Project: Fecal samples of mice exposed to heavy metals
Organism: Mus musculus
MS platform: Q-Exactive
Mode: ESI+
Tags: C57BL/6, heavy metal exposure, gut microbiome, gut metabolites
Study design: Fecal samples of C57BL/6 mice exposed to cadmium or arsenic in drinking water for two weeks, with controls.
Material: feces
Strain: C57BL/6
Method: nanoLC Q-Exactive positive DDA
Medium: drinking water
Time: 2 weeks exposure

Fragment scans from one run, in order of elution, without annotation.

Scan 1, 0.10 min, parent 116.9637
70.0659:100 71.0691:20

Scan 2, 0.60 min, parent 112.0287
56.9657:15 75.0104:37 84.0156:100 90.0156:6 93.0209:33

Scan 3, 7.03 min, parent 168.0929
104.0582:4 120.0813:62 121.0846:100 122.0881:37 149.9615:8 168.0922:5

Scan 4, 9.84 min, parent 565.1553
295.0608:43 307.0608:25 325.0715:59 337.0716:35 349.0715:67 379.0821:100 391.0822:88 403.0823:25 409.0927:73 427.1042:41 433.0930:45 445.0931:20 463.1040:18 481.1144:29

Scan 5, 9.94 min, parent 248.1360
81.0707:49 86.0972:89 93.0706:53 95.0500:49 95.0861:49 105.0706:50 131.0860:46 133.1017:60 134.1051:51 146.0600:47 184.0974:96 195.1021:50 202.1080:74 248.1343:100

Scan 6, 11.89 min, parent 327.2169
81.0707:98 93.0706:82 95.0863:79 97.0656:68 98.9849:93 107.0862:75 109.0654:83 121.1018:67 123.0810:95 125.0967:48 145.1016:50 149.0966:52 273.1860:90 291.1961:100

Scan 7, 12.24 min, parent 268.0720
105.0341:100 268.0714:13

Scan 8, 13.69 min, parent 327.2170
81.0707:80 86.0972:100 93.0706:58 95.0863:99 97.0655:69 98.9849:80 107.0861:64 109.1018:94 111.0810:71 121.1018:74 123.0810:99 135.1173:92 273.1856:59 291.1958:73

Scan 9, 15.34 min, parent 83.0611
55.0553:100 59.0500:4 83.0610:32

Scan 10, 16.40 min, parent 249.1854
67.0551:35 81.0707:63 93.0704:58 95.0863:72 107.0860:36 109.1016:47 121.1016:75 123.0812:39 135.1173:100 137.0599:30 149.1328:54 161.0966:56 231.2109:26 249.1841:99

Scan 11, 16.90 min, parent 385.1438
124.0761:11 180.1024:100 303.1714:12

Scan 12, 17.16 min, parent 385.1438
124.0762:10 180.1023:100 303.1711:12

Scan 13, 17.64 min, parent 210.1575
98.9848:100 210.1575:24

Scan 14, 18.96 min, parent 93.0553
52.7423:5 57.0345:100 62.5415:5 67.0020:6 70.4092:6 88.1747:6

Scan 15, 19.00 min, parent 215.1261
97.0652:6 109.1020:5 121.0283:10 123.0811:18 127.1124:6 215.1262:100

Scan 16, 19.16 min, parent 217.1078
55.0552:6 89.0605:11 101.0598:7 111.0446:60 129.0555:7 155.0709:75 167.1375:7 173.0817:81 217.1061:100

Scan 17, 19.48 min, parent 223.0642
60.9536:16 78.9786:15 149.0237:100 223.0659:22

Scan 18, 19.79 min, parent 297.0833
57.0709:78 58.9504:37 69.0708:49 71.0865:41 81.0707:58 81.9672:39 83.0866:90 95.0863:73 97.1022:100 102.8526:42 206.0197:47 255.2338:67 281.0525:63

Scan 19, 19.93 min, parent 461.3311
196.9189:4 211.0280:45 225.0432:70 226.0464:5 227.0225:100 229.0023:6 461.3315:15
